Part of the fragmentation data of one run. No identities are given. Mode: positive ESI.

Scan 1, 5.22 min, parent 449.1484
147.1169 36
260.9924 212
337.0238 523
393.0862 999
449.1492 286

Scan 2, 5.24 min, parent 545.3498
251.2127 202
252.2562 182
311.0688 195
341.2643 278
342.8986 308
355.4360 269
375.2355 189
377.0812 451
378.1227 186
388.0645 126
411.1585 154
423.3365 996
460.0668 377
463.1766 173
469.3159 314
471.1867 148
472.9695 131
478.3564 638
484.6705 143
485.2773 738
487.1829 823
491.5201 266
500.3209 175
505.1064 143
513.4913 159
518.9483 204
527.1718 838
528.2585 999

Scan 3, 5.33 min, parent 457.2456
156.1928 149
157.1720 50
177.1882 47
233.1630 41
251.0360 68
267.2722 45
285.2462 39
313.3399 74
317.3320 35
343.3568 46
369.3471 101
371.7895 116
375.0265 56
397.1885 233
399.3546 481
411.4754 43
413.1625 65
415.1035 33
420.4384 77
421.3638 84
425.2891 73
430.8176 33
438.4406 123
439.4173 999

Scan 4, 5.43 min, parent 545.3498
181.1152 135
184.2277 216
222.1764 83
242.2661 101
295.1045 143
298.2531 81
362.3970 125
376.2828 100
405.1261 177
406.2409 129
411.4792 203
419.2349 168
433.2622 280
450.9643 96
453.2237 189
460.2551 180
462.8731 279
472.2772 257
483.5284 89
485.1695 422
487.3670 627
509.1317 102
513.4497 190
516.6984 97
526.2230 165
527.3286 999
528.2607 352
537.4561 192

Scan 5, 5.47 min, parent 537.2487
101.0243 37
128.9523 40
140.0774 34
144.1437 35
181.0266 68
183.9333 33
205.0333 34
231.7608 38
257.0833 32
264.2664 41
281.0500 49
300.0612 71
369.1821 999
416.0396 52
447.1712 142
479.1620 79
519.3336 67

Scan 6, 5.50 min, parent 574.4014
104.1068 55
121.0553 35
128.9524 44
137.8838 35
184.0737 182
256.9551 40
323.1835 36
375.1714 999
431.2338 866
452.0012 36
462.7141 39
487.2949 187
556.5313 43

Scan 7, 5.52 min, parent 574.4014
431.2115 331
485.4185 50
487.2106 999
489.2446 45
492.8831 52
514.2172 75
515.1203 55
516.1368 31
517.0085 45
529.8394 67
555.5110 65
556.4458 252
557.4177 200

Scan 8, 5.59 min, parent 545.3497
129.1733 146
184.1611 196
214.9994 98
246.9350 106
293.1426 140
326.0908 200
337.2909 130
348.0239 230
373.0594 163
387.3541 88
398.3523 122
411.2804 87
425.3114 102
449.3651 132
456.4358 105
457.3453 97
460.4486 233
461.8677 98
478.2145 213
485.2445 483
486.1294 158
487.4344 219
501.5188 89
503.5189 123
518.8008 107
526.5614 327
527.4291 999
528.3430 350

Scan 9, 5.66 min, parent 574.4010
375.1954 42
431.2552 299
471.2957 55
487.2337 999
490.2682 31
493.0361 55
514.0938 57
515.2808 47
516.2906 32
517.0572 40
539.3129 36
542.3279 34
555.3146 62
556.3400 212
557.3355 110

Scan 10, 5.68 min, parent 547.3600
111.9647 341
128.9534 999
139.1090 412
146.9463 322
150.1048 304
156.1561 392
166.1922 338
211.1627 347
262.2516 690
306.2296 369
325.2918 374
328.8991 392
377.1963 758
415.5021 441
517.3364 337
521.9407 294
528.5149 902
535.4116 324

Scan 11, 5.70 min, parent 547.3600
262.2805 75
281.2633 113
323.2556 66
387.0853 74
389.2578 56
427.2462 69
429.1009 63
432.3156 77
435.4431 89
459.2289 80
462.0471 94
462.9749 132
465.2227 162
486.7561 183
487.5395 226
488.5396 135
489.3099 216
491.1892 63
503.2536 54
505.3923 64
507.1972 65
511.3476 102
521.0844 89
528.6203 367
529.4890 999
530.3549 612
532.0992 75
538.6947 148

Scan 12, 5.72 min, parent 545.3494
144.9027 52
184.0299 83
207.1134 218
256.2729 390
352.2727 97
362.2662 79
399.9443 54
403.1717 50
416.1473 50
433.1964 42
434.3404 261
436.4304 283
460.2456 183
472.1816 72
475.1954 39
486.8766 433
489.3786 213
491.7603 261
503.0254 155
504.6018 46
509.4130 94
510.2842 91
518.8991 88
526.6055 91
527.4266 999
529.2353 57

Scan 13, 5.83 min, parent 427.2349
111.0968 93
129.0919 142
141.1754 66
182.9858 57
185.1876 67
256.0830 58
261.2741 74
269.1337 858
287.2885 240
311.0785 57
315.2273 201
329.1927 50
339.3747 81
340.1349 103
343.1229 204
345.0641 828
366.2597 58
367.3183 209
368.2733 105
369.1150 405
381.2953 97
383.2184 102
391.1613 105
395.2324 129
399.2310 69
409.3065 999
410.3577 241
427.2339 179

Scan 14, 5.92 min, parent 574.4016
375.1131 41
419.4144 143
420.4024 195
431.1653 268
451.3587 536
452.4346 727
487.2541 999
555.5392 48
556.4459 73
557.3961 33

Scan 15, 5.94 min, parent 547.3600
279.1684 40
280.3126 65
323.2287 45
359.1873 61
377.6865 50
433.4482 40
442.2867 78
449.3052 45
455.2190 166
460.3153 65
462.0718 83
463.2800 48
465.2282 71
473.2792 53
475.3857 53
487.3621 334
488.4347 109
489.3789 145
503.3716 194
511.5372 171
515.3323 74
521.9658 60
528.5485 323
529.4977 999
530.3763 405
538.2475 369
539.0337 161
547.3524 975

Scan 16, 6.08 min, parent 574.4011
319.1051 63
375.1715 999
431.2344 571
487.2962 176

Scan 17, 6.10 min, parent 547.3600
184.1094 101
279.1879 54
280.1773 37
317.3114 35
376.1893 34
383.0796 38
389.0377 49
403.1951 56
410.4197 40
432.2043 41
465.1865 62
479.4905 33
485.5417 32
487.3127 999
488.2809 658
489.2356 72
503.1235 69
504.2928 34
509.3426 51
511.3097 88
521.4542 49
527.4022 52
528.4553 164
529.4226 734
530.3972 178
538.4742 158
539.1656 45
540.8307 78

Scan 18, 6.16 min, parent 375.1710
263.0470 563
319.1096 999
375.1721 481

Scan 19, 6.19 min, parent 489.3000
319.1094 49
320.1130 116
321.1152 113
375.1705 108
376.1755 564
377.1781 999
432.2383 40
433.2414 176

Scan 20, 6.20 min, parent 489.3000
376.1412 84
377.1331 123
432.2319 323
433.2137 999
472.3659 38

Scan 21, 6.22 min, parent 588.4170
184.0795 159
262.1587 103
467.7537 138
468.3632 118
471.4452 83
472.2772 86
481.9258 95
485.1421 861
486.2274 130
487.2635 326
490.1747 71
501.2379 62
503.0745 99
506.2841 309
528.3113 309
529.3156 410
530.0962 168
531.2112 999
532.2899 87
547.0956 115
552.5734 100
565.3817 87
568.4399 83
569.3551 109
570.5078 829
571.4637 330
577.2009 96
580.2337 82

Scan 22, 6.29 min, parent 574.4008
228.2465 65
286.2427 237
347.4219 42
375.3028 52
378.3112 36
397.0093 36
431.2233 325
471.1988 50
480.8537 45
487.1881 932
490.4274 215
492.3292 112
493.1739 41
507.7051 35
512.4312 84
513.3163 59
514.2540 127
515.2961 220
516.3179 999
517.1575 50
537.3481 52
538.3978 103
539.3530 58
542.3128 59
555.6523 105
556.4390 402
557.4500 204
565.4357 50

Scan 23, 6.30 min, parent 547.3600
279.3336 38
301.3368 56
317.3742 34
371.3231 38
389.2764 56
391.2610 41
417.3051 39
431.4012 68
432.3124 57
433.3719 63
457.3174 70
462.4023 53
465.2213 58
469.2091 46
485.1299 41
487.2752 73
488.1972 44
489.3114 168
490.4202 494
503.4290 43
504.4135 37
511.4044 101
516.4151 69
528.5029 345
529.5159 999
530.4808 438
538.3456 52
541.3653 66

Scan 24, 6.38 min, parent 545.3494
124.0042 46
128.9538 49
184.0731 999
185.0765 213
253.0937 35
315.0156 35
426.6702 38
428.7243 40
434.7771 40
448.7508 35
461.0187 42
505.1348 45
529.3557 47
545.3492 130

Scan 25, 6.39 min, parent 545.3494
184.0649 472
185.1597 107
255.2591 38
357.0416 37
371.3839 34
383.4158 31
405.3750 84
406.3832 53
415.2547 34
427.4296 30
431.1884 78
460.1855 90
461.0978 49
463.3382 79
472.4153 30
484.4649 111
485.2624 114
487.2749 252
501.2567 70
502.2077 60
503.2459 37
509.3835 160
513.3611 37
520.1357 32
526.4399 117
527.4691 999
528.5467 66
537.4625 32

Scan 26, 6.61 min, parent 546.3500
104.1068 49
184.0733 999
185.0771 372
186.0778 240

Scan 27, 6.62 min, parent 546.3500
184.0472 999
185.0331 370
186.0202 204
526.3649 39
527.3705 527
528.3289 898
529.4238 88

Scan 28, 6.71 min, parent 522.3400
104.1067 30
184.0732 999
185.0769 382
186.0776 285

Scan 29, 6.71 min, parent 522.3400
184.0234 816
185.0110 332
186.0248 220
502.4397 38
503.3677 121
504.3078 999

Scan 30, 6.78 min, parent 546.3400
104.1067 425
105.1099 121
184.0730 999
185.0767 349
186.0775 217
527.3328 32
528.3340 88
546.3451 175

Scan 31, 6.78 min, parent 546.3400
184.0450 333
185.0620 117
186.0742 43
526.6262 50
527.3569 999
528.3400 876

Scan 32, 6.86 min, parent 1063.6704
104.1068 564
124.9997 36
184.0732 999
258.1098 32
502.3290 84
520.3397 378
526.3291 79
544.3394 379

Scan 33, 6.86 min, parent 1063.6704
502.3221 147
520.3363 869
526.3224 144
534.3304 62
542.3551 54
543.3632 77
544.3335 999
558.3321 63
623.4327 243
647.4317 283

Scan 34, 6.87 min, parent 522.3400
104.1067 387
105.1100 113
184.0732 999
185.0768 363
186.0776 223
504.3353 70
522.3453 112

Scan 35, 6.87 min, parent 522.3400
184.0403 388
185.0516 135
186.1333 52
502.3455 49
503.3809 999
504.3362 989

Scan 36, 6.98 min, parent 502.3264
361.2038 320
441.1945 48
443.2178 669
484.2419 999

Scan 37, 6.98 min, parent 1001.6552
104.1067 569
184.0732 999
258.1097 33
464.3132 94
482.3234 471
502.3286 97
520.3392 478

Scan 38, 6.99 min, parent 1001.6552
464.2656 138
482.3268 785
496.3248 67
502.3292 145
520.3284 999
534.4282 66
585.4012 306
623.4069 324

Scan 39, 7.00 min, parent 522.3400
104.1067 439
105.1100 134
184.0732 999
185.0769 380
186.0776 246
504.3354 131
522.3453 265

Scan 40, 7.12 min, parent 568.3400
104.1068 32
146.9818 590
363.2893 243
385.2715 137
509.2636 999
568.3371 319

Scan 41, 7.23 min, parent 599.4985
184.0526 62
273.1787 895
274.2170 190
318.2932 81
319.2230 166
349.2527 110
375.2214 133
470.3045 999
475.5232 100
476.4476 72
498.7325 50
514.3212 170
515.2413 75
517.3089 402
518.3286 112
525.6626 96
526.2827 539
538.1978 236
539.3627 96
540.5303 110
541.3206 153
542.3497 149
543.2977 75
564.5402 109
567.6205 76
581.4160 737
582.4029 267
591.1438 51

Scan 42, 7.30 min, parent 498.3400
104.1068 45
184.0733 999
185.0769 422
186.0778 310

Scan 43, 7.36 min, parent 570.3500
104.1067 509
184.0732 999
510.2669 60
511.2698 45
552.3450 95
570.3551 166

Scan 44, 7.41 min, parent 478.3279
337.2338 77
417.3220 31
419.2055 758
420.2286 74
441.3273 56
442.3500 26
459.3802 95
460.2514 239
478.3324 999

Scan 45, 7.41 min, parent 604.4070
104.1066 149
122.9857 31
146.9816 373
173.8347 35
184.0733 510
264.2662 48
268.1309 179
313.2728 66
314.2773 106
340.2833 32
437.2107 58
459.2484 164
460.2516 999
465.3937 37
519.3246 662

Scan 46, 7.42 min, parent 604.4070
268.1245 86
518.3773 58
519.3323 999
520.3928 40
544.4244 40
545.4028 58
546.3530 390
586.4064 159
587.3407 61

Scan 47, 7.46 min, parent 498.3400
104.1067 113
105.1099 35
167.9797 30
184.0731 999
185.0768 447
186.0776 329
480.3349 48
498.3458 85

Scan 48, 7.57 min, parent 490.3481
147.9523 85
180.9682 78
213.9448 41
247.2605 41
252.2612 312
257.3163 49
265.2050 40
276.2193 188
293.2620 48
294.2651 54
357.3039 39
371.3946 43
385.2230 102
395.1953 53
403.2563 72
404.3276 66
419.3852 41
430.3924 247
431.3411 276
432.1490 50
433.9127 73
444.4219 43
445.3210 97
448.8014 67
471.2719 65
472.3725 999
473.3272 423

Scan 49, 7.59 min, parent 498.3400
104.1067 437
105.1100 147
184.0731 999
185.0768 382
186.0775 277
480.3351 115
498.3457 266

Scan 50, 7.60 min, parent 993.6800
478.3765 123
479.3650 181
480.3533 98
496.3892 691
497.3774 999
498.3591 642
510.4114 40
511.3913 72
512.3926 51
599.4825 185
600.4941 334
601.4770 281

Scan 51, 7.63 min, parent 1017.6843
104.1067 148
184.0731 999
478.3285 51
496.3394 260
522.3547 62

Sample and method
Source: Homo sapiens
MS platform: LTQ Velos ETD
Clinical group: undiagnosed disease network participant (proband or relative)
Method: LC-MS/MS lipidomics positive mode
Material: blood plasma
Title: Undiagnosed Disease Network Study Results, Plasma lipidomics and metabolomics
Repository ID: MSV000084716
